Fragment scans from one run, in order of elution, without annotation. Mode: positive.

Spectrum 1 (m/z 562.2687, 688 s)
107.9677 [9%] / 134.9883 [7%] / 135.0070 [19%] / 158.9676 [12%] / 222.9835 [5%] / 226.9544 [24%] / 292.0575 [5%] / 492.2668 [7%]
494.1829 [16%] / 494.2812 [100%] / 495.2924 [26%] / 496.3026 [14%] / 559.4910 [8%] / 559.5388 [7%] / 560.5172 [8%]

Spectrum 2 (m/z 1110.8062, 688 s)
135.0060 [6%] / 158.9612 [22%] / 226.9518 [83%] / 270.9704 [9%] / 294.9052 [10%] / 294.9417 [10%] / 362.9213 [68%] / 430.9109 [100%]
431.9095 [7%] / 494.2632 [11%] / 494.2949 [10%] / 495.2928 [10%] / 498.8907 [32%] / 566.8885 [31%] / 567.9053 [8%] / 630.2692 [10%]
634.8839 [25%] / 702.8712 [18%] / 703.8354 [8%] / 770.7831 [9%] / 770.8423 [7%] / 834.2158 [6%]

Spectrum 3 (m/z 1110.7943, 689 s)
135.0047 [8%] / 158.9705 [13%] / 226.9519 [89%] / 227.9682 [10%] / 228.9554 [7%] / 270.9799 [7%] / 294.9390 [31%] / 352.9089 [6%]
362.8789 [8%] / 362.9286 [69%] / 430.8522 [14%] / 430.9146 [100%] / 431.9139 [12%] / 498.8122 [6%] / 498.9012 [32%] / 566.8708 [21%]
630.2189 [8%] / 634.8749 [17%] / 636.8649 [6%] / 702.8753 [12%] / 709.0629 [6%] / 770.8532 [10%]

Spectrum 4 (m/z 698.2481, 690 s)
135.0028 [11%] / 149.0347 [6%] / 158.9367 [5%] / 158.9639 [36%] / 176.0725 [7%] / 226.9512 [100%] / 270.9636 [5%] / 271.9839 [5%]
287.0137 [5%] / 362.9057 [6%] / 362.9331 [6%] / 430.8716 [4%] / 430.9047 [4%] / 437.1509 [5%] / 494.1800 [11%] / 494.2332 [11%]
494.2820 [53%] / 495.3007 [28%] / 496.3047 [5%] / 630.2220 [6%] / 630.2636 [5%]

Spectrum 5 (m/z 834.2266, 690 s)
135.0063 [6%] / 158.9680 [9%] / 216.9239 [4%] / 226.9503 [100%] / 227.9456 [4%] / 244.9778 [5%] / 270.9623 [5%] / 294.9310 [12%]
306.9419 [5%] / 336.9242 [4%] / 359.0314 [4%] / 362.8685 [6%] / 362.9230 [32%] / 424.9400 [4%] / 430.9116 [14%] / 492.2736 [5%]
494.1834 [4%] / 494.2805 [33%] / 495.2896 [9%] / 562.2174 [6%] / 566.8591 [6%] / 630.2463 [11%]

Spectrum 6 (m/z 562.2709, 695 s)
134.9813 [5%] / 135.0019 [10%] / 158.9632 [10%] / 176.0672 [4%] / 220.9687 [6%] / 226.9524 [15%] / 247.0786 [4%] / 286.9660 [4%]
360.2072 [5%] / 476.2719 [4%] / 494.1390 [6%] / 494.2856 [100%] / 495.1845 [4%] / 495.2740 [21%] / 495.2903 [22%] / 496.2833 [12%]
559.4950 [4%]

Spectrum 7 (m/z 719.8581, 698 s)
107.9672 [9%] / 135.0017 [17%] / 158.9644 [27%] / 174.0181 [5%] / 174.9534 [8%] / 176.0649 [31%] / 200.9572 [6%] / 216.9258 [9%]
226.9075 [8%] / 226.9513 [100%] / 232.8866 [6%] / 243.0184 [5%] / 243.9442 [42%] / 244.9614 [6%] / 270.9802 [6%] / 294.9167 [7%]
312.0235 [8%] / 312.9792 [8%] / 316.1982 [6%] / 351.2559 [16%] / 378.9773 [6%] / 422.8550 [6%]

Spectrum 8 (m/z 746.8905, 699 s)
134.9748 [12%] / 135.0013 [52%] / 158.9393 [6%] / 158.9677 [11%] / 162.0418 [6%] / 200.9540 [56%] / 202.9884 [10%] / 226.9522 [64%]
268.9437 [8%] / 269.9959 [6%] / 270.9768 [100%] / 271.9884 [7%] / 283.0536 [6%] / 314.9361 [6%] / 336.9198 [15%] / 430.9071 [6%]
478.2842 [7%]

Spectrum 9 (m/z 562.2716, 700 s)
107.9606 [4%] / 158.9465 [5%] / 158.9629 [9%] / 164.9930 [4%] / 226.9460 [9%] / 271.1553 [5%] / 292.9216 [4%] / 300.0800 [4%]
359.1750 [5%] / 448.0103 [4%] / 493.2667 [5%] / 494.2849 [100%] / 495.2869 [30%] / 559.5261 [11%] / 560.3714 [4%] / 560.5178 [6%]

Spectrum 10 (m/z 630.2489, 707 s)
135.0036 [15%] / 156.9891 [5%] / 158.9373 [7%] / 158.9625 [27%] / 222.9796 [6%] / 226.9527 [52%] / 270.9733 [7%] / 289.9125 [5%]
291.0193 [5%] / 311.8829 [5%] / 357.1973 [5%] / 359.2122 [5%] / 494.1791 [7%] / 494.2789 [100%] / 495.2269 [11%] / 495.2823 [41%]
496.2802 [6%]

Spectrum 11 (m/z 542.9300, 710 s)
106.9660 [5%] / 135.0043 [100%] / 158.9636 [16%] / 200.9535 [12%] / 202.9827 [6%] / 204.9844 [6%] / 270.9836 [18%] / 407.1865 [5%]
478.3083 [5%]

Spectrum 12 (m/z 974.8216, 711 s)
135.0108 [2%] / 158.9631 [7%] / 226.9508 [100%] / 270.9612 [4%] / 270.9831 [5%] / 289.0640 [3%] / 294.9398 [16%] / 362.8304 [5%]
362.9242 [39%] / 421.1566 [2%] / 430.9146 [39%] / 431.9109 [7%] / 453.1867 [2%] / 494.2717 [4%] / 495.2805 [4%] / 498.8536 [5%]
498.8995 [12%] / 499.9121 [3%] / 566.8633 [7%] / 570.8600 [2%] / 634.8672 [3%] / 770.8605 [3%]

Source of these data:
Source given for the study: animalia
MS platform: maXis
Preparation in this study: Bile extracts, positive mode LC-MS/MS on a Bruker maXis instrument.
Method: positive mode LC-MS/MS, maXis
Material: bile
Study: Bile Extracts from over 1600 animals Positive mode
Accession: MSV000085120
